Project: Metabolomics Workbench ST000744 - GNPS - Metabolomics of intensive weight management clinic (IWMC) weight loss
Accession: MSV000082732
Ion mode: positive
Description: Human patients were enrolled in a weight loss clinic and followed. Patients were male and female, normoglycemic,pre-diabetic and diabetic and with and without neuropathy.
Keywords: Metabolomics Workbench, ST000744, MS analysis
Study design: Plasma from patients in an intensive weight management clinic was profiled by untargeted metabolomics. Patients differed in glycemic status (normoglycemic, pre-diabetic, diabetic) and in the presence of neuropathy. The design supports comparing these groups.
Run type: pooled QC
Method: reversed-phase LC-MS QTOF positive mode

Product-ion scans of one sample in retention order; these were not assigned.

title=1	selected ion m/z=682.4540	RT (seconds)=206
#mass/charge	norm. int. [%]
674.0023	29.3
673.9749	35.8
673.4949	12.5
665.4661	8.3
665.4017	24.9
665.3755	55.5
665.3404	100.0
637.3566	12.2
635.4072	16.2
622.4523	8.0
545.2612	26.3
531.2847	54.6
531.2549	33.4
414.2711	13.1
411.1829	13.1
397.2017	12.8
385.3359	9.5
369.3460	34.0
292.1632	8.3
279.2395	10.8
237.1661	26.0
235.1506	11.1
177.1111	13.9
133.0638	14.9
119.0847	15.7
117.0890	7.0
89.0636	6.1
59.0654	7.9

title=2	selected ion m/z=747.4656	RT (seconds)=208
#mass/charge	norm. int. [%]
730.4479	25.4
674.3837	37.6
618.3181	100.0
600.3013	6.8
562.2595	46.0
544.2491	4.7
506.1955	33.2
438.2016	8.0
400.1519	5.9
382.1371	7.3
294.1125	4.8
276.0975	13.3
219.1724	5.0
177.0892	6.7

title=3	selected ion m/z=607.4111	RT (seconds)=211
#mass/charge	norm. int. [%]
607.4125	100.0
590.4804	3.2
589.4874	1.7
572.4968	0.9
571.4504	0.7
547.4205	0.5
547.3792	0.7
546.9747	0.5
503.1940	1.5
429.3677	0.8
301.1454	0.5
217.1101	0.7
184.0690	1.7
165.0933	3.2
59.0630	6.6

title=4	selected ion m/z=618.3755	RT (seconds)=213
#mass/charge	norm. int. [%]
618.3848	100.0
609.9492	0.9
609.9255	1.8
609.4509	0.9
609.4135	0.9
601.5150	0.9
601.4757	4.3
601.4227	5.2
600.4614	1.4
600.4319	0.9
586.4468	2.0
583.4905	2.9
583.4291	1.1
583.3882	2.9
559.1694	0.8
558.3270	2.8
531.2786	0.9
511.9781	0.8
496.2146	1.1
477.3474	2.1
469.3680	0.8
455.3817	1.3
455.3456	2.4
441.3303	1.4
441.3120	1.5
338.2542	2.6
283.2491	0.7
88.1124	12.0

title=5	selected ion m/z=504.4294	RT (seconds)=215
#mass/charge	norm. int. [%]
504.4260	52.9
469.3524	4.3
446.3771	50.4
428.3643	100.0
391.2881	4.1
165.0900	4.9

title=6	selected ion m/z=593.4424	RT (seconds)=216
#mass/charge	norm. int. [%]
593.4433	100.0
585.4297	2.7
584.9290	17.3
576.4725	1.7
576.3701	1.8
576.3405	1.2
558.4591	2.3
458.7924	1.6
385.3696	1.6
353.2078	0.8
341.3420	1.5
309.1937	0.8
297.2431	0.7
279.2328	1.4
265.1697	0.9
221.1390	1.7
199.1259	0.8
177.1124	2.9
133.0859	4.4
89.0606	2.7

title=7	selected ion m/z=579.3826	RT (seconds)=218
#mass/charge	norm. int. [%]
579.3829	14.6
561.4893	14.2
301.1413	100.0

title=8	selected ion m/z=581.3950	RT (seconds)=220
#mass/charge	norm. int. [%]
581.3969	100.0
579.5945	4.4
564.3924	5.9
564.3513	2.6
564.3342	2.6
563.5176	6.4
563.4952	20.8
563.4510	1.8
546.5085	6.6
546.4791	2.6
546.4098	2.6
545.4976	30.8
527.4788	6.8
521.8163	2.5
521.3393	9.3
423.3577	3.0
423.3330	2.3
383.3252	2.9
303.1742	1.9
303.1464	26.5
302.2227	3.2
302.1405	31.6
301.1400	27.2
281.2452	5.0
191.1265	4.6
175.1432	2.4
59.0627	9.8

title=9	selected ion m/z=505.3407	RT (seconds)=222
#mass/charge	norm. int. [%]
505.3405	90.8
503.7478	6.7
503.2933	4.8
497.3899	5.7
497.3680	5.3
496.8789	100.0
488.3480	4.7
488.2886	7.6
447.3936	11.0
447.3710	10.1
370.7328	10.7
362.2328	9.4
341.3380	7.1
265.1684	8.4
221.1406	7.1
199.1272	6.0
177.1111	17.6
169.1970	4.2
133.0858	18.4
89.0580	19.2
59.0621	14.4

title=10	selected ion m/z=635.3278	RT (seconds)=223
#mass/charge	norm. int. [%]
635.3271	100.0
579.2676	18.9
523.2009	12.1
467.1389	6.2
361.1058	1.9
279.1149	1.6
271.2094	1.6
223.0537	1.0
219.1746	3.1
215.1434	1.0
203.1425	0.8
163.1116	1.3

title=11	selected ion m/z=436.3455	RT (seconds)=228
#mass/charge	norm. int. [%]
436.3508	100.0
419.3873	4.2
419.3613	9.2
419.3093	1.4
418.3748	5.6
401.3553	1.4
395.1039	12.3
391.3045	9.2
391.2820	22.5
383.3366	2.7
377.1312	24.6
377.1064	2.7
315.9718	4.9
279.1711	2.3
261.1563	1.7
261.0475	8.3
251.0446	3.3
217.0556	3.0
217.0462	3.5
167.0264	1.8
149.0224	14.8
88.1122	2.9

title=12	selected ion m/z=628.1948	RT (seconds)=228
#mass/charge	norm. int. [%]
628.1965	68.5
611.1707	6.6
593.1597	7.4
445.1207	29.2
429.0876	17.5
371.1017	100.0
355.0709	90.0
341.0189	17.6
297.0817	8.0
281.0523	19.7
266.9991	18.4
223.0632	25.8
207.0311	6.4

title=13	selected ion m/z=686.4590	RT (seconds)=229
#mass/charge	norm. int. [%]
686.4614	7.5
408.3101	5.2
391.2830	100.0
279.1599	33.9
205.0827	5.6
167.0310	8.6
149.0220	24.7

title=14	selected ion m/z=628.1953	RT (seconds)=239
#mass/charge	norm. int. [%]
628.1964	88.2
611.2906	5.6
611.1664	6.8
593.1591	10.2
445.1215	29.3
429.0865	15.0
371.1008	100.0
355.0701	88.6
341.0197	17.7
297.0834	9.1
281.0505	18.4
266.9985	16.4
223.0643	25.3
207.0312	6.2

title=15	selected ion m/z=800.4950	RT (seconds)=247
#mass/charge	norm. int. [%]
800.4993	100.0
797.9100	1.1
782.5797	2.1
782.5488	1.7
410.3184	0.8
409.3221	0.9
393.2925	9.6
392.2879	17.8
391.2857	9.4
279.1664	0.9
261.1497	1.0
184.0717	2.6
167.0325	1.7
150.0253	1.3
149.0228	4.0
59.0626	2.8

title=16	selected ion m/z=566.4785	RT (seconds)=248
#mass/charge	norm. int. [%]
369.3509	100.0
88.1117	9.5

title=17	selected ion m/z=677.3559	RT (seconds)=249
#mass/charge	norm. int. [%]
677.3504	100.0
619.4010	1.7
617.4490	5.2
617.4009	1.4
617.3696	0.8
617.1786	18.2
616.1736	0.8
579.5627	1.3
579.5458	2.1
285.1760	0.7
59.0621	3.4

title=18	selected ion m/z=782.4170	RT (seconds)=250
#mass/charge	norm. int. [%]
782.4159	100.0
765.4525	1.2
764.5875	0.9
764.5033	0.6
722.3875	0.5
663.4525	0.7
414.2760	0.8
413.2615	0.8
392.3359	1.0
391.3184	0.8
184.0736	11.1

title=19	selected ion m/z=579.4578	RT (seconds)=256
#mass/charge	norm. int. [%]
579.4589	100.0
562.4932	16.1
561.4871	9.3
544.4751	4.9
543.4785	3.9
301.1416	93.3

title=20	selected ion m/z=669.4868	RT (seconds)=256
#mass/charge	norm. int. [%]
669.4943	100.0
610.4227	22.8
486.4288	13.7

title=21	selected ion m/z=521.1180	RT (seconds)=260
#mass/charge	norm. int. [%]
521.1197	35.8
504.3160	6.7
503.4294	20.9
503.1161	10.6
485.4556	5.2
463.1227	5.1
461.2944	7.6
458.9292	11.4
404.8543	4.8
362.9373	5.6
299.0612	18.7
297.0837	17.6
281.0502	100.0
225.0406	10.4
223.0638	85.1
207.0316	42.4
184.0761	9.0
59.0621	10.2

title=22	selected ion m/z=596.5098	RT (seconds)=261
#mass/charge	norm. int. [%]
596.5128	100.0
579.4896	56.1
579.4008	6.9
561.4902	37.4
543.4806	25.1
525.4647	6.6
515.4890	5.5
327.2011	3.6
177.1098	3.0
133.0859	2.9

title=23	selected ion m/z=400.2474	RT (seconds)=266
#mass/charge	norm. int. [%]
400.2520	98.4
383.3535	85.7
383.3096	4.4
383.2696	6.6
382.3694	4.4
382.3314	8.0
365.3767	4.3
365.3325	9.6
365.2931	5.0
351.3288	21.0
347.3622	7.7
341.0814	7.2
340.3557	11.0
333.3146	8.2
315.3090	8.3
311.2936	17.2
256.9588	4.5
199.0744	5.3
175.0116	5.4
123.1159	6.2
116.1085	8.9
98.0963	4.8
88.1125	100.0

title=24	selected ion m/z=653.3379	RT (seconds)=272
#mass/charge	norm. int. [%]
653.3383	100.0
651.2613	2.1
636.4121	3.1
636.3680	3.1
635.2024	1.6
622.3041	1.0
621.2922	1.5
612.4338	1.5
612.4181	1.0
597.2769	1.0
593.4352	1.5
549.3488	2.4
447.1729	14.9
413.2875	3.4
401.1954	1.7
391.1082	4.7
383.2011	1.6
353.1924	2.7
262.9819	1.3
245.0885	1.0
241.0648	1.9
215.0935	0.6
184.0745	1.1

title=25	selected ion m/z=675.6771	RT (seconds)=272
#mass/charge	norm. int. [%]
675.6817	52.3
616.1774	5.8
338.3418	100.0
321.3182	7.7
303.3013	5.8
186.0765	9.6
185.0745	21.3
184.0719	55.8

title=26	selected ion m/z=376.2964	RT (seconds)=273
#mass/charge	norm. int. [%]
359.3348	34.9
359.3083	55.3
356.2321	6.9
341.3038	100.0
267.2711	40.6
267.2578	6.0
256.9614	17.1
97.0798	14.5

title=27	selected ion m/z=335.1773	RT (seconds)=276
#mass/charge	norm. int. [%]
335.1783	100.0
283.1500	5.3
281.1244	3.5
279.1129	19.5
277.1363	1.7
277.1257	2.6
275.1275	2.3
271.2078	31.7
265.1448	3.4
256.9671	3.2
256.9581	2.2
256.1905	2.2
243.1780	8.6
243.1626	2.2
231.1718	3.7
228.1492	3.2
223.0528	14.8
215.1435	12.2
213.1641	5.0
205.0416	5.2
193.0380	1.9
159.0826	2.2
150.0682	1.3
149.0236	7.0
57.0734	3.1

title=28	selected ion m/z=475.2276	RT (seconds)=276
#mass/charge	norm. int. [%]
475.2297	70.6
419.1671	100.0
418.1642	28.1
417.1588	7.3
363.1025	6.9
147.0210	5.5

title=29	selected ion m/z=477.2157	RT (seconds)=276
#mass/charge	norm. int. [%]
477.2194	8.0
417.1602	100.0
361.0971	37.0
335.1774	54.2
305.0347	15.9
279.1149	26.3
271.2065	18.4
223.0519	15.5
215.1432	10.5

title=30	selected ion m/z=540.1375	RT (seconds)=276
#mass/charge	norm. int. [%]
540.1382	64.3
523.4170	42.2
523.3848	22.5
523.1741	11.2
523.1375	33.3
523.1178	100.0
522.2576	11.2
505.4496	19.3
505.1099	21.5
505.0853	12.4
480.2852	10.8
402.9925	14.8
343.0018	13.7
327.1827	31.1
299.0845	11.7
299.0686	10.6
297.0823	20.6
283.0468	69.7
282.0592	31.0
281.0509	50.3
253.1115	17.6
225.0622	27.7
224.0680	13.8
223.0607	46.6
209.0323	15.0
191.1087	18.7
177.0928	43.5
133.0843	9.9

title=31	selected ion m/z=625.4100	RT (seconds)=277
#mass/charge	norm. int. [%]
625.4168	100.0
621.3212	6.6
608.4522	2.5
608.4202	3.3
590.1999	7.3
569.2679	4.7
569.2467	9.1
568.2574	8.3
565.2683	5.4
565.2442	8.4
513.2061	4.9
513.1846	1.8
512.2097	2.3
512.1901	3.8
511.1949	9.0
509.1901	8.1
509.1663	4.5
505.3656	3.0
505.3100	2.2
457.1520	6.4
456.1295	6.4
336.1849	1.8
281.1180	2.8
279.1141	2.8
223.0550	3.0
133.0630	2.3
119.0853	19.2
105.0740	4.0

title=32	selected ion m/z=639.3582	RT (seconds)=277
#mass/charge	norm. int. [%]
622.3151	100.0
566.2527	29.1
565.2504	6.0
510.1902	25.8
509.1869	12.8
454.1280	8.0
453.1234	4.6
336.1814	5.9
335.1786	4.4
279.1152	4.1

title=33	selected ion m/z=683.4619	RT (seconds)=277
#mass/charge	norm. int. [%]
683.4644	31.7
623.3183	100.0
622.3138	18.3
567.2510	16.0
566.2532	4.6
511.1898	12.5
510.1882	8.1

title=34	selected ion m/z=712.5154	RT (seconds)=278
#mass/charge	norm. int. [%]
712.5222	100.0
694.3650	1.2
694.3352	3.7
677.5676	3.6
646.3163	2.4
644.3126	9.5
644.2870	7.1
643.2681	3.6
621.3387	3.5
621.3144	20.8
434.3602	1.9
184.0739	3.7
89.1155	6.1
88.1120	15.3
74.0641	1.2

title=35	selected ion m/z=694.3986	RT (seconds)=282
#mass/charge	norm. int. [%]
694.4001	100.0
622.3182	0.9
621.3103	3.7
579.5361	19.0
184.0735	0.9
74.0974	11.2

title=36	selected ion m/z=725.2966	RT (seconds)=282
#mass/charge	norm. int. [%]
725.2952	50.8
684.2425	10.7
643.2925	100.0
624.3209	9.9

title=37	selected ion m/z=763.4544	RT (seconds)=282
#mass/charge	norm. int. [%]
763.4573	86.2
745.5811	5.9
721.3085	11.7
703.3007	46.9
643.2932	15.5
621.3160	9.5
143.1546	100.0
143.1178	16.5

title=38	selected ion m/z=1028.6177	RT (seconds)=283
#mass/charge	norm. int. [%]
1028.6110	24.5
638.3348	55.9
621.3130	100.0
565.2422	6.7

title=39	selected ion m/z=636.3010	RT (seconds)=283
#mass/charge	norm. int. [%]
621.3073	80.3
619.3273	6.8
619.2958	100.0
619.2582	6.8
565.2594	6.5
321.1555	7.3

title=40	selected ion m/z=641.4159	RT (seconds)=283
#mass/charge	norm. int. [%]
624.3204	100.0
623.3185	4.8
568.2578	15.0
567.2518	5.0
512.1942	14.1
511.1931	10.2

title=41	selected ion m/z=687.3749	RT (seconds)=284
#mass/charge	norm. int. [%]
687.3728	5.0
646.3058	42.5
645.3262	20.8
627.3223	100.0
184.0734	9.8

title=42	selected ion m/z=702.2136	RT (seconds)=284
#mass/charge	norm. int. [%]
702.2153	100.0
685.1880	3.7
667.1780	21.8
651.1470	3.3
644.2963	6.5
643.2959	3.2
519.1400	5.5
445.1221	58.7
429.0904	57.3
371.1026	77.7
355.0710	73.0
341.0188	30.9
315.0945	4.7
297.0830	14.0
281.0516	22.4
266.9996	12.5
223.0638	19.5
207.0323	4.7

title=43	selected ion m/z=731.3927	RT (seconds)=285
#mass/charge	norm. int. [%]
731.3956	100.0
713.5198	3.2
713.4871	8.1
696.5681	3.1
643.2948	2.3
621.2981	2.3
414.2979	2.8
184.0734	5.9
111.0922	46.2
111.0582	2.0

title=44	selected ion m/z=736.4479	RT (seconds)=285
#mass/charge	norm. int. [%]
736.4460	100.0
676.4304	2.2
676.4044	1.8
623.3153	15.4
622.2979	2.3
621.3145	3.6
184.0704	2.2
116.1436	25.9
116.1045	2.0
115.0888	1.0

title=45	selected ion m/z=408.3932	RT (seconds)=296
#mass/charge	norm. int. [%]
391.2853	70.8
279.1590	10.6
167.0335	13.7
149.0232	100.0

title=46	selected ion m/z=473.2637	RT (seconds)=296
#mass/charge	norm. int. [%]
473.2638	100.0
456.4267	4.6
455.3517	5.8
438.3917	3.4
417.1604	46.8
414.2830	4.4
414.2632	4.4
413.2713	49.3
361.1117	6.2
147.1114	2.6
147.0190	4.6
88.1177	3.0
59.0623	16.0
57.0699	3.3

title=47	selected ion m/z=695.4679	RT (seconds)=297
#mass/charge	norm. int. [%]
695.4704	100.0
580.5384	89.1
407.2484	3.7
74.0997	3.6
71.0609	5.4

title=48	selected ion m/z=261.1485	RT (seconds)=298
#mass/charge	norm. int. [%]
201.0624	13.6
172.1031	25.2
160.0343	54.7
159.9986	16.2
159.0356	14.1
141.0036	11.4
140.0016	34.9
99.9812	24.7
99.9737	6.4
98.9746	100.0
54.9875	7.1

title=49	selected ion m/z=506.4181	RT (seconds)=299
#mass/charge	norm. int. [%]
506.4168	100.0
448.3878	5.2
377.1891	9.4
321.0284	3.3
165.0855	3.1
116.1490	5.2
88.1119	65.7

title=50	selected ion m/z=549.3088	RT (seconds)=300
#mass/charge	norm. int. [%]
549.3159	100.0
532.2690	3.0
493.2805	2.9
493.2466	19.0
489.2517	14.8
437.1946	20.0
395.3941	1.9
381.1167	5.6
325.0669	4.7
317.1195	4.2
317.1026	4.0
204.9844	1.8

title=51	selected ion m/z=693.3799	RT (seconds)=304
#mass/charge	norm. int. [%]
693.3763	100.0
635.4838	18.1
635.4446	1.8
633.3241	7.2
415.2781	39.7
415.2520	4.4
414.2985	4.4
414.2733	33.0
413.2582	7.3
303.1722	3.8
302.1519	13.1
301.1493	6.2
301.1414	3.7
184.0724	39.0
88.1148	2.0
59.0619	7.2
